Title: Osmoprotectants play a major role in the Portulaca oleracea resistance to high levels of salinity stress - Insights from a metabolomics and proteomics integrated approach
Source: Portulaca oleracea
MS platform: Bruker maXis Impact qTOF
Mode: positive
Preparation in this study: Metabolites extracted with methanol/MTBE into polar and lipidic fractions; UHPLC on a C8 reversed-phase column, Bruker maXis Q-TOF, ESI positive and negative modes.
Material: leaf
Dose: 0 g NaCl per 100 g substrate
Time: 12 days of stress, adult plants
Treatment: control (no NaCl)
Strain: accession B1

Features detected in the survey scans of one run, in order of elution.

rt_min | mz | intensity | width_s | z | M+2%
14.87 | 134.0 | 1.5e3 | 5 | - | -
14.87 | 313.2 | 2.1e3 | 6 | - | -
14.88 | 365.1 | 2.9e3 | 7 | - | -
14.88 | 163.1 | 2.1e3 | 3 | - | -
14.88 | 121.1 | 1.5e3 | 14 | - | -
14.89 | 357.3 | 2.6e3 | 5 | - | -
14.90 | 195.1 | 1.3e3 | 1 | - | -
14.92 | 99.0 | 1.4e3 | 2 | - | -
14.92 | 100.1 | 1.4e3 | 5 | - | -
14.92 | 183.0 | 1.7e3 | 3 | - | -
14.93 | 284.3 | 2.9e3 | 28 | - | -
14.95 | 222.0 | 1.3e3 | 4 | - | -
14.96 | 378.2 | 1.9e3 | 3 | - | -
14.96 | 141.1 | 1.9e3 | 5 | - | -
14.96 | 321.3 | 1.7e3 | 9 | - | -
14.96 | 130.2 | 1.6e3 | 3 | - | -
14.96 | 312.4 | 1.3e3 | 2 | - | -
15.01 | 360.1 | 2.1e3 | 4 | - | -
15.01 | 345.1 | 1.9e3 | 5 | - | -
15.01 | 522.1 | 2.0e3 | 6 | - | -
15.02 | 312.4 | 1.6e3 | 4 | - | -
15.03 | 85.1 | 2.0e3 | 6 | - | -
15.03 | 280.2 | 1.9e3 | 7 | - | -
15.03 | 494.6 | 1.4e3 | 3 | - | -
15.04 | 383.2 | 2.2e3 | 3 | - | -
15.05 | 121.1 | 1.6e3 | 5 | - | -
15.08 | 276.1 | 2.9e3 | 5 | - | -
15.08 | 420.1 | 1.7e3 | 4 | - | -
15.08 | 477.8 | 1.4e3 | 9 | - | -
15.08 | 446.2 | 2.7e3 | 2 | - | -
15.08 | 223.1 | 2.5e3 | 4 | - | -
15.08 | 672.5 | 1.9e3 | 5 | - | -
15.08 | 162.0 | 1.8e3 | 3 | - | -
15.08 | 316.6 | 1.5e3 | 2 | - | -
15.08 | 288.1 | 1.4e3 | 2 | - | -
15.09 | 446.7 | 1.7e3 | 2 | - | -
15.10 | 294.1 | 1.6e3 | 4 | - | -
15.11 | 238.1 | 1.4e3 | 3 | - | -
15.12 | 226.2 | 2.2e3 | 28 | - | -
15.13 | 195.1 | 1.2e3 | 3 | - | -
15.14 | 150.1 | 1.4e3 | 6 | - | -
15.14 | 393.3 | 1.4e3 | 2 | - | -
15.15 | 256.3 | 1.6e3 | 9 | - | -
15.15 | 477.8 | 1.3e3 | 5 | - | -
15.16 | 310.3 | 1.8e3 | 11 | - | -
15.16 | 551.6 | 1.6e3 | 10 | - | -
15.17 | 494.6 | 2.0e3 | 13 | - | -
15.17 | 141.1 | 1.9e3 | 8 | - | -
15.17 | 212.1 | 1.2e3 | 2 | - | -
15.18 | 368.4 | 2.8e3 | 19 | - | -
15.18 | 183.0 | 1.1e3 | 2 | - | -
15.19 | 283.2 | 1.5e3 | 1 | - | -
15.22 | 284.3 | 2.4e3 | 2 | - | -
15.23 | 265.3 | 2.5e3 | 4 | - | -
15.23 | 435.3 | 1.4e3 | 4 | - | -
15.23 | 810.6 | 1.4e3 | 1 | - | -
15.24 | 238.1 | 1.2e3 | 4 | - | -
15.24 | 766.5 | 2.3e3 | 5 | 1 | -
15.25 | 551.6 | 1.7e3 | 1 | - | -
15.27 | 116.0 | 1.6e3 | 7 | - | -
15.27 | 283.3 | 1.4e3 | 5 | - | -
15.27 | 141.1 | 1.9e3 | 8 | - | -
15.28 | 100.1 | 2.6e3 | 57 | - | -
15.28 | 743.4 | 1.2e3 | 2 | - | -
15.28 | 353.3 | 1.6e3 | 3 | - | -
15.29 | 369.1 | 1.4e3 | 1 | - | -
15.29 | 355.3 | 1.3e3 | 4 | - | -
15.30 | 150.1 | 1.6e3 | 3 | - | -
15.30 | 144.0 | 1.2e3 | 2 | - | -
15.30 | 327.2 | 1.5e3 | 2 | - | -
15.31 | 655.4 | 2.5e3 | 5 | - | -
15.31 | 349.2 | 1.3e3 | 3 | - | -
15.32 | 699.4 | 2.3e3 | 5 | - | -
15.32 | 371.2 | 2.2e3 | 4 | - | -
15.32 | 284.3 | 2.0e3 | 9 | - | -
15.32 | 636.5 | 1.5e3 | 6 | - | -
15.33 | 150.1 | 1.5e3 | 2 | - | -
15.33 | 477.8 | 1.5e3 | 9 | - | -
15.34 | 384.3 | 1.7e3 | 12 | - | -
15.34 | 195.1 | 1.7e3 | 3 | - | -
15.34 | 399.3 | 1.2e3 | 2 | - | -
15.34 | 151.1 | 1.1e3 | 3 | - | -
15.34 | 328.3 | 1.7e3 | 5 | - | -
15.34 | 556.4 | 1.5e3 | 8 | - | -
15.35 | 368.4 | 2.8e3 | 48 | - | -
15.35 | 361.3 | 2.5e3 | 12 | - | -
15.35 | 512.4 | 1.9e3 | 7 | - | -
15.35 | 107.0 | 1.8e3 | 3 | - | -
15.35 | 415.3 | 1.5e3 | 4 | - | -
15.35 | 573.4 | 1.4e3 | 2 | - | -
15.35 | 293.2 | 1.7e3 | 2 | - | -
15.36 | 305.3 | 2.8e3 | 5 | - | -
15.36 | 256.3 | 2.4e3 | 25 | - | -
15.36 | 331.1 | 1.8e3 | 2 | - | -
15.37 | 393.3 | 2.3e3 | 17 | - | -
15.37 | 529.4 | 1.4e3 | 4 | - | -
15.37 | 567.3 | 2.3e3 | 6 | - | -
15.37 | 385.3 | 1.6e3 | 4 | - | -
15.37 | 468.4 | 1.4e3 | 8 | - | -
15.38 | 730.5 | 1.6e3 | 6 | - | -
15.38 | 268.1 | 1.7e3 | 2 | - | -
15.38 | 144.0 | 1.6e3 | 8 | - | -
15.39 | 284.3 | 2.0e3 | 2 | - | -
15.40 | 414.3 | 2.4e3 | 6 | - | -
15.40 | 370.3 | 2.3e3 | 5 | - | -
15.40 | 271.2 | 1.8e3 | 4 | - | -
15.40 | 399.3 | 1.6e3 | 3 | - | -
15.40 | 150.1 | 1.7e3 | 5 | - | -
15.40 | 238.1 | 1.4e3 | 17 | - | -
15.40 | 479.3 | 1.4e3 | 3 | - | -
15.40 | 443.3 | 1.1e3 | 2 | - | -
15.41 | 523.5 | 2.2e3 | 18 | - | -
15.41 | 429.3 | 1.8e3 | 13 | - | -
15.41 | 485.3 | 1.8e3 | 5 | - | -
15.41 | 317.3 | 1.7e3 | 5 | - | -
15.41 | 435.3 | 1.5e3 | 7 | - | -
15.41 | 353.3 | 1.5e3 | 4 | - | -
15.42 | 391.2 | 1.9e3 | 5 | - | -
15.42 | 195.1 | 1.3e3 | 3 | - | -
15.42 | 323.1 | 2.2e3 | 33 | - | -
15.42 | 341.3 | 2.2e3 | 13 | - | -
15.42 | 283.2 | 1.2e3 | 6 | - | -
15.43 | 329.2 | 1.8e3 | 2 | - | -
15.43 | 228.2 | 2.5e3 | 6 | - | -
15.44 | 403.2 | 1.5e3 | 2 | - | -
15.44 | 111.0 | 1.9e3 | 3 | - | -
15.45 | 325.2 | 1.6e3 | 3 | - | -
15.45 | 319.3 | 1.1e3 | 2 | - | -
15.45 | 284.3 | 2.4e3 | 5 | - | -
15.45 | 523.6 | 2.0e3 | 7 | - | -
15.45 | 237.2 | 1.6e3 | 2 | - | -
15.46 | 150.1 | 2.0e3 | 11 | - | -
15.47 | 385.3 | 1.7e3 | 6 | - | -
15.48 | 494.6 | 1.5e3 | 9 | - | -
15.49 | 393.3 | 1.8e3 | 4 | - | -
15.50 | 640.4 | 1.7e3 | 5 | - | -
15.51 | 477.8 | 1.7e3 | 10 | - | -
15.52 | 226.2 | 2.2e3 | 30 | - | -
15.53 | 393.3 | 1.9e3 | 4 | - | -
15.54 | 663.5 | 1.3e3 | 3 | - | -
15.54 | 570.5 | 1.5e3 | 6 | - | -
15.55 | 228.2 | 1.6e3 | 5 | - | -
15.55 | 494.6 | 1.4e3 | 3 | - | -
15.55 | 195.1 | 1.5e3 | 3 | - | -
15.56 | 349.2 | 1.4e3 | 7 | - | -
15.56 | 243.2 | 1.4e3 | 3 | - | -
15.57 | 443.3 | 1.8e3 | 7 | - | -
15.57 | 162.0 | 1.6e3 | 5 | - | -
15.57 | 283.2 | 1.4e3 | 4 | - | -
15.57 | 242.2 | 1.6e3 | 5 | - | -
15.57 | 722.5 | 1.3e3 | 4 | - | -
15.60 | 600.5 | 1.7e3 | 5 | - | -
15.60 | 245.1 | 1.3e3 | 2 | - | -
15.62 | 345.1 | 2.9e3 | 4 | - | -
15.62 | 570.5 | 2.5e3 | 4 | 1 | -
15.62 | 307.2 | 1.9e3 | 4 | - | -
15.62 | 144.0 | 1.7e3 | 17 | - | -
15.62 | 377.3 | 1.5e3 | 3 | - | -
15.62 | 393.3 | 1.5e3 | 4 | - | -
15.63 | 81.0 | 1.6e3 | 8 | - | -
15.63 | 537.9 | 1.4e3 | 3 | - | -
15.63 | 585.4 | 1.8e3 | 29 | - | -
15.63 | 604.4 | 1.8e3 | 3 | - | -
15.64 | 561.4 | 1.2e3 | 5 | - | -
15.65 | 385.3 | 2.9e3 | 4 | - | -
15.65 | 521.3 | 1.1e3 | 3 | - | -
15.66 | 640.4 | 2.2e3 | 16 | - | -
15.67 | 239.1 | 1.6e3 | 14 | - | -
15.67 | 738.4 | 1.2e3 | 2 | - | -
15.67 | 635.4 | 2.4e3 | 4 | - | -
15.67 | 263.2 | 2.1e3 | 6 | - | -
15.67 | 707.5 | 1.7e3 | 9 | - | -
15.67 | 551.9 | 1.6e3 | 4 | - | -
15.67 | 695.4 | 1.5e3 | 3 | - | -
15.67 | 688.5 | 1.4e3 | 3 | - | -
15.68 | 393.3 | 2.0e3 | 3 | - | -
15.68 | 323.1 | 1.8e3 | 27 | - | -
15.68 | 89.0 | 1.3e3 | 4 | - | -
15.68 | 134.0 | 1.2e3 | 4 | - | -
15.68 | 245.2 | 1.2e3 | 3 | - | -
15.68 | 515.9 | 1.6e3 | 4 | - | -
15.68 | 699.4 | 1.4e3 | 2 | - | -
15.69 | 694.4 | 2.3e3 | 4 | - | -
15.69 | 344.3 | 2.2e3 | 4 | - | -
15.69 | 637.9 | 2.9e3 | 30 | - | -
15.69 | 349.2 | 1.4e3 | 7 | - | -
15.70 | 605.4 | 2.2e3 | 7 | - | -
15.70 | 569.4 | 2.2e3 | 35 | - | -
15.70 | 421.3 | 1.6e3 | 3 | - | -
15.70 | 655.3 | 2.1e3 | 5 | - | -
15.70 | 496.3 | 1.2e3 | 3 | - | -
15.71 | 493.9 | 2.0e3 | 8 | - | -
15.72 | 611.3 | 2.8e3 | 5 | - | -
15.72 | 649.4 | 1.7e3 | 2 | - | -
15.73 | 644.5 | 2.1e3 | 5 | - | -
15.73 | 238.1 | 1.3e3 | 9 | - | -
15.73 | 568.3 | 1.9e3 | 4 | - | -
15.75 | 518.3 | 2.6e3 | 5 | - | -
15.75 | 551.9 | 1.5e3 | 4 | - | -
15.75 | 561.4 | 2.6e3 | 6 | - | -
